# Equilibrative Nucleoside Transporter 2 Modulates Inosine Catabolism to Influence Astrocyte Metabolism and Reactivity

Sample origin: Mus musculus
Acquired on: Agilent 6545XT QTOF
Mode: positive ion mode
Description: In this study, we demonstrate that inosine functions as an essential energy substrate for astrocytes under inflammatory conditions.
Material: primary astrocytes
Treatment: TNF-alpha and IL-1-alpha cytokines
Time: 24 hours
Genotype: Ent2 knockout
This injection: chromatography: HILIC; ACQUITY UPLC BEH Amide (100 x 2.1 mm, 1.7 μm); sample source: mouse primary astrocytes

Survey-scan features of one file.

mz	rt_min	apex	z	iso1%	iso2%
121.101	9.50	3.7e2	-	-	-
399.346	9.51	3.6e2	-	-	-
153.091	9.51	3.1e2	-	-	-
139.050	9.52	4.7e2	-	-	-
140.125	9.52	2.4e2	-	-	-
78.984	9.53	1.1e3	-	-	-
132.076	9.53	2.4e2	-	-	-
1110.916	9.54	2.8e2	-	-	-
138.951	9.55	2.7e2	-	-	-
147.168	9.56	2.5e2	-	-	-
165.054	9.57	2.4e2	-	-	-
107.086	9.61	3.1e2	-	-	-
84.045	9.61	2.9e2	-	-	-
122.096	9.63	4.4e2	-	-	-
109.064	9.63	4.3e2	-	-	-
127.074	9.63	3.6e2	-	-	-
73.085	9.63	3.2e2	-	-	-
135.044	9.66	2.5e2	-	-	-
130.141	9.67	4.6e2	-	-	-
125.071	9.68	3.3e2	-	-	-
55.054	9.68	3.2e2	-	-	-
128.070	9.70	3.0e2	-	-	-
137.097	9.73	2.9e2	-	-	-
421.328	9.74	3.5e2	-	-	-
142.142	9.75	2.7e2	-	-	-
84.045	9.76	3.2e2	-	-	-
140.126	9.78	3.1e2	-	-	-
139.076	9.78	3.1e2	-	-	-
79.054	9.81	2.7e2	-	-	-
421.328	9.82	3.3e2	-	-	-
375.097	9.82	3.2e2	-	-	-
130.159	9.82	2.8e2	-	-	-
101.060	9.83	4.6e2	-	-	-
155.069	9.83	3.1e2	-	-	-
73.085	9.83	2.6e2	-	-	-
153.091	9.85	2.9e2	-	-	-
156.961	9.88	4.2e2	-	-	-
138.951	9.88	2.9e2	-	-	-
142.142	9.89	2.7e2	-	-	-
130.159	9.90	2.6e2	-	-	-
107.086	9.91	2.5e2	-	-	-
73.085	9.93	3.7e2	-	-	-
79.054	9.96	3.1e2	-	-	-
99.099	9.96	2.8e2	-	-	-
55.054	9.99	4.2e2	-	-	-
109.064	10.00	4.5e2	-	-	-
225.131	10.03	6.0e2	-	-	-
139.075	10.03	3.3e2	-	-	-
142.142	10.04	2.9e2	-	-	-
137.097	10.05	3.4e2	-	-	-
122.096	10.05	2.4e2	-	-	-
250.987	10.08	3.2e2	-	-	-
84.045	10.10	3.8e2	-	-	-
281.048	10.11	6.3e2	-	-	-
137.096	10.12	3.1e2	-	-	-
108.044	10.12	2.6e2	-	-	-
55.054	10.13	4.7e2	-	-	-
142.142	10.13	2.6e2	-	-	-
138.066	10.15	3.7e2	-	-	-
143.154	10.16	3.2e2	-	-	-
129.101	10.16	2.8e2	-	-	-
130.141	10.20	4.1e2	-	-	-
124.077	10.22	3.5e2	-	-	-
165.054	10.25	3.3e2	-	-	-
153.091	10.26	3.1e2	-	-	-
243.218	10.27	1.3e3	-	-	-
375.097	10.27	3.5e2	-	-	-
250.987	10.27	3.1e2	-	-	-
138.951	10.28	2.9e2	-	-	-
109.064	10.29	3.4e2	-	-	-
127.075	10.31	3.3e2	-	-	-
130.142	10.37	3.8e2	-	-	-
155.069	10.37	2.9e2	-	-	-
84.045	10.38	3.8e2	-	-	-
79.054	10.38	3.7e2	-	-	-
195.138	10.38	2.7e2	-	-	-
153.091	10.39	3.3e2	-	-	-
111.080	10.42	4.9e2	-	-	-
359.123	10.43	6.1e2	-	-	-
77.038	10.44	5.3e2	-	-	-
82.914	10.45	5.6e2	-	-	-
375.097	10.45	3.2e2	-	-	-
127.075	10.45	3.1e2	-	-	-
330.231	10.45	2.6e2	-	-	-
235.060	10.46	4.7e2	-	-	-
139.075	10.46	3.7e2	-	-	-
183.102	10.47	2.5e2	-	-	-
99.099	10.47	3.9e2	-	-	-
137.097	10.47	2.9e2	-	-	-
125.071	10.48	2.5e2	-	-	-
130.159	10.49	3.3e2	-	-	-
147.169	10.52	2.7e2	-	-	-
127.075	10.53	3.7e2	-	-	-
109.064	10.53	3.2e2	-	-	-
165.054	10.57	2.7e2	-	-	-
81.913	10.58	5.8e2	-	-	-
99.099	10.60	3.2e2	-	-	-
125.071	10.61	2.6e2	-	-	-
375.097	10.65	2.7e2	-	-	-
130.142	10.67	4.1e2	-	-	-
